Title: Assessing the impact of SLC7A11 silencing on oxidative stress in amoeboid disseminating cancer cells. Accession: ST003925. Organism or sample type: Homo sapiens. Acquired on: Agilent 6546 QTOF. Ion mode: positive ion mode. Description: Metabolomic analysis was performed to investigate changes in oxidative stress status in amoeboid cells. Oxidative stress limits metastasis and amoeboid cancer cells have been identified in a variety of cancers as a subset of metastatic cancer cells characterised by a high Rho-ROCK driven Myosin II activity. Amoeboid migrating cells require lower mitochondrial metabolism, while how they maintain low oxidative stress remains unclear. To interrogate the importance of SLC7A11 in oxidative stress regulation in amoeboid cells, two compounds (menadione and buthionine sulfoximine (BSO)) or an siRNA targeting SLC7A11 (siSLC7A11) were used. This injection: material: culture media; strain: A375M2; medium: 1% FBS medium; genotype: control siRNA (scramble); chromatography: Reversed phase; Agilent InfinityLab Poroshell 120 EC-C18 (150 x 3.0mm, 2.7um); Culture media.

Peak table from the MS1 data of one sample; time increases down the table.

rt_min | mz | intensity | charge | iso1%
11.35 | 170.058 | 1.5e4 | - | -
11.35 | 856.118 | 1.1e4 | - | -
11.56 | 291.130 | 4.9e4 | 1 | 18
11.56 | 330.140 | 3.1e4 | - | -
11.56 | 132.079 | 2.1e4 | - | -
11.56 | 352.122 | 2.1e4 | - | -
11.56 | 120.079 | 1.9e4 | - | -
11.56 | 158.082 | 1.8e4 | - | -
11.56 | 144.079 | 1.5e4 | - | -
11.56 | 126.053 | 1.2e4 | - | -
11.56 | 107.047 | 9.7e3 | - | -
11.56 | 263.135 | 6.8e3 | - | -
11.58 | 103.053 | 2.0e4 | - | -
11.58 | 130.063 | 2.0e4 | - | -
11.58 | 146.058 | 1.9e4 | - | -
11.58 | 146.094 | 1.4e4 | - | -
11.58 | 117.056 | 1.2e4 | - | -
11.58 | 104.048 | 1.0e4 | - | -
11.58 | 313.112 | 7.5e3 | - | -
11.68 | 785.098 | 8.9e3 | - | -
11.68 | 745.892 | 6.8e3 | - | -
11.70 | 784.991 | 9.8e3 | - | -
11.70 | 828.546 | 8.1e3 | - | -
11.70 | 828.602 | 7.4e3 | - | -
11.70 | 877.344 | 6.9e3 | - | -
11.73 | 243.084 | 2.0e4 | - | -
11.86 | 211.141 | 6.9e3 | - | -
12.03 | 105.043 | 1.3e4 | - | -
12.03 | 144.078 | 1.1e4 | - | -
12.03 | 105.068 | 7.8e3 | - | -
12.05 | 335.093 | 3.3e4 | - | -
12.05 | 117.055 | 3.2e4 | - | -
12.05 | 129.068 | 2.6e4 | - | -
12.05 | 172.073 | 2.4e4 | - | -
12.05 | 107.047 | 2.3e4 | - | -
12.05 | 203.114 | 1.6e4 | - | -
12.05 | 217.130 | 1.5e4 | - | -
12.05 | 505.037 | 1.3e4 | - | -
12.05 | 131.047 | 1.2e4 | - | -
12.05 | 192.098 | 1.1e4 | - | -
12.05 | 619.198 | 1.1e4 | - | -
12.05 | 102.045 | 1.0e4 | - | -
12.05 | 603.226 | 7.2e3 | - | -
12.06 | 263.135 | 1.4e4 | - | -
12.16 | 331.203 | 7.6e3 | - | -
12.21 | 211.141 | 6.5e3 | - | -
12.26 | 214.915 | 1.0e4 | - | -
12.26 | 118.918 | 6.7e3 | - | -
12.28 | 196.904 | 9.0e3 | - | -
12.33 | 399.193 | 1.0e4 | - | -
12.48 | 657.224 | 1.4e4 | - | -
12.50 | 663.170 | 3.3e4 | 1 | 37
12.50 | 482.155 | 2.8e4 | 1 | 26
12.50 | 307.095 | 1.9e4 | - | -
12.50 | 563.152 | 6.4e3 | - | -
12.50 | 640.187 | 6.1e3 | - | -
12.51 | 274.088 | 8.8e3 | - | -
12.51 | 201.066 | 6.6e3 | - | -
12.83 | 482.155 | 2.9e4 | 1 | 22
12.83 | 307.094 | 1.6e4 | - | -
12.85 | 404.120 | 7.2e3 | - | -
12.88 | 1069.155 | 1.1e4 | 1 | 86
12.88 | 1225.326 | 9.5e3 | - | -
12.88 | 855.929 | 8.8e3 | - | -
12.88 | 1227.593 | 7.5e3 | - | -
12.88 | 1225.755 | 7.3e3 | - | -
12.88 | 1227.757 | 7.1e3 | - | -
12.88 | 1431.858 | 6.5e3 | - | -
12.90 | 1222.464 | 4.8e4 | - | -
12.90 | 1069.531 | 4.6e4 | - | -
12.90 | 1069.405 | 3.8e4 | 2 | 72
12.90 | 1221.890 | 2.6e4 | 1 | 83
12.90 | 1222.750 | 2.5e4 | - | -
12.90 | 1426.207 | 2.4e4 | - | -
12.90 | 1069.279 | 2.3e4 | 2 | 161
12.90 | 950.919 | 2.3e4 | - | -
12.90 | 950.808 | 2.0e4 | - | -
12.90 | 1425.359 | 1.6e4 | 3 | 210
12.90 | 951.140 | 1.4e4 | - | -
12.90 | 950.701 | 1.3e4 | 3 | 128
12.90 | 1425.388 | 1.3e4 | 3 | 171
12.90 | 1070.153 | 1.3e4 | - | -
12.90 | 1225.471 | 1.2e4 | - | -
12.90 | 1223.031 | 1.1e4 | - | -
12.90 | 1072.158 | 1.1e4 | - | -
12.90 | 1429.185 | 1.1e4 | 3 | 140
12.90 | 1072.284 | 1.0e4 | - | -
12.90 | 1225.168 | 1.0e4 | - | -
12.90 | 951.250 | 1.0e4 | - | -
12.90 | 1454.865 | 9.9e3 | - | -
12.90 | 1455.191 | 9.5e3 | - | -
12.90 | 1072.414 | 9.3e3 | - | -
12.90 | 951.361 | 8.9e3 | - | -
12.90 | 1225.741 | 8.8e3 | - | -
12.90 | 1429.023 | 8.4e3 | 3 | 136
12.90 | 1074.402 | 8.3e3 | - | -
12.90 | 1455.360 | 8.2e3 | - | -
12.90 | 1429.214 | 8.0e3 | 3 | 135
12.90 | 1426.240 | 8.0e3 | - | -
12.90 | 1227.451 | 7.9e3 | 1 | 67
12.90 | 1247.727 | 7.5e3 | - | -
12.90 | 1227.888 | 7.1e3 | - | -
12.90 | 1227.740 | 6.9e3 | - | -
12.90 | 1522.892 | 6.6e3 | - | -
12.90 | 1069.449 | 6.4e3 | - | -
12.90 | 1072.643 | 6.2e3 | - | -
12.90 | 1425.216 | 6.2e3 | - | -
12.91 | 1222.034 | 4.3e4 | 1 | 17
12.91 | 1222.608 | 4.0e4 | - | -
12.91 | 1070.033 | 2.2e4 | - | -
12.91 | 1426.196 | 2.1e4 | - | -
12.91 | 1425.371 | 1.6e4 | 3 | 212
12.91 | 1225.605 | 1.3e4 | - | -
12.91 | 1221.743 | 1.1e4 | - | -
12.91 | 1425.191 | 1.0e4 | 3 | 270
12.91 | 1225.312 | 1.0e4 | - | -
12.91 | 1247.312 | 9.7e3 | - | -
12.91 | 1426.390 | 9.7e3 | - | -
12.91 | 1072.396 | 9.5e3 | - | -
12.91 | 1429.378 | 8.4e3 | 3 | 164
12.91 | 1247.170 | 8.2e3 | - | -
12.91 | 1432.199 | 8.2e3 | 1 | 61
12.91 | 953.356 | 7.9e3 | - | -
12.91 | 1225.037 | 6.9e3 | - | -
12.91 | 1454.837 | 6.8e3 | - | -
12.91 | 1428.871 | 6.2e3 | 3 | 133
12.91 | 1072.025 | 6.2e3 | - | -
12.91 | 1455.379 | 6.2e3 | - | -
12.93 | 1069.660 | 3.7e4 | - | -
12.93 | 291.115 | 3.3e4 | - | -
12.93 | 304.091 | 1.6e4 | - | -
12.93 | 209.113 | 1.3e4 | - | -
12.93 | 1225.455 | 1.2e4 | - | -
12.93 | 416.160 | 9.4e3 | - | -
12.93 | 1227.871 | 7.9e3 | - | -
12.93 | 1397.187 | 7.1e3 | - | -
12.93 | 1455.031 | 7.1e3 | - | -
12.93 | 444.112 | 6.7e3 | - | -
12.93 | 1225.020 | 6.7e3 | - | -
12.95 | 1183.301 | 3.4e4 | 1 | 54
12.95 | 201.065 | 3.1e4 | - | -
12.95 | 114.035 | 3.0e4 | - | -
12.95 | 619.117 | 3.0e4 | 1 | 32
12.95 | 217.060 | 1.4e4 | - | -
12.95 | 158.024 | 1.1e4 | - | -
12.95 | 625.126 | 6.5e3 | - | -
12.96 | 176.067 | 1.4e4 | - | -
12.98 | 220.039 | 1.1e4 | - | -
12.98 | 1240.622 | 6.3e3 | - | -
13.00 | 230.044 | 3.6e4 | 1 | 13
13.00 | 1240.180 | 1.2e4 | - | -
13.00 | 1240.336 | 9.1e3 | - | -
13.00 | 1446.559 | 6.9e3 | 2 | 96
13.00 | 1446.388 | 6.9e3 | 2 | 109
13.00 | 257.055 | 6.8e3 | - | -
13.01 | 1161.319 | 1.4e4 | 1 | 73
13.01 | 1240.474 | 1.0e4 | - | -
13.01 | 1240.039 | 1.0e4 | - | -
13.01 | 126.053 | 7.1e3 | - | -
13.03 | 425.130 | 9.7e3 | - | -
13.03 | 1239.889 | 8.7e3 | - | -
13.03 | 795.070 | 8.2e3 | - | -
13.03 | 1446.542 | 7.9e3 | - | -
13.03 | 1446.725 | 7.3e3 | - | -
13.03 | 1240.059 | 7.0e3 | - | -
13.03 | 1240.460 | 6.9e3 | - | -
13.03 | 1085.040 | 6.7e3 | 2 | 102
13.03 | 1446.861 | 6.6e3 | - | -
13.03 | 1085.151 | 6.5e3 | 2 | 92
13.05 | 277.136 | 2.6e4 | - | -
13.05 | 1085.169 | 1.0e4 | - | -
13.05 | 356.152 | 9.7e3 | - | -
13.05 | 483.178 | 8.7e3 | - | -
13.05 | 1240.324 | 8.2e3 | - | -
13.05 | 1085.419 | 7.5e3 | - | -
13.06 | 523.171 | 1.4e4 | - | -
13.06 | 1239.907 | 6.8e3 | - | -
13.08 | 1240.196 | 9.4e3 | - | -
13.13 | 371.234 | 3.0e4 | - | -
13.18 | 389.245 | 8.5e3 | - | -
13.28 | 687.202 | 9.6e3 | - | -
13.30 | 398.125 | 8.5e3 | - | -
13.38 | 338.152 | 1.2e4 | - | -
13.41 | 367.125 | 1.5e4 | - | -
13.43 | 346.253 | 3.9e4 | 1 | 21
13.43 | 290.113 | 1.3e4 | - | -
13.43 | 389.107 | 1.1e4 | - | -
13.46 | 287.301 | 8.7e3 | - | -
13.46 | 269.131 | 7.7e3 | - | -
13.48 | 190.083 | 1.3e4 | - | -
13.48 | 306.176 | 7.2e3 | - | -
13.51 | 371.234 | 2.0e4 | - | -
13.55 | 186.019 | 1.3e4 | - | -
13.56 | 285.098 | 5.0e4 | 1 | 19
13.56 | 373.055 | 4.9e4 | 1 | 21
13.56 | 379.063 | 2.9e4 | 1 | 24
13.56 | 713.156 | 2.7e4 | 1 | 44
13.56 | 307.106 | 2.6e4 | - | -
13.56 | 354.073 | 2.2e4 | 2 | 42
13.56 | 735.139 | 2.0e4 | - | -
